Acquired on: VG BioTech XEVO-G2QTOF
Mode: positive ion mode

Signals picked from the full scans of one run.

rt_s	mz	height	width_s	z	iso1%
305	265.165	2.3e1	13	-	-
328	169.085	8.4e2	6	-	-
328	467.249	2.5e2	5	-	-
330	169.095	9.2e1	7	-	-
349	433.233	1.9e2	8	-	-
350	169.085	3.5e2	5	-	-
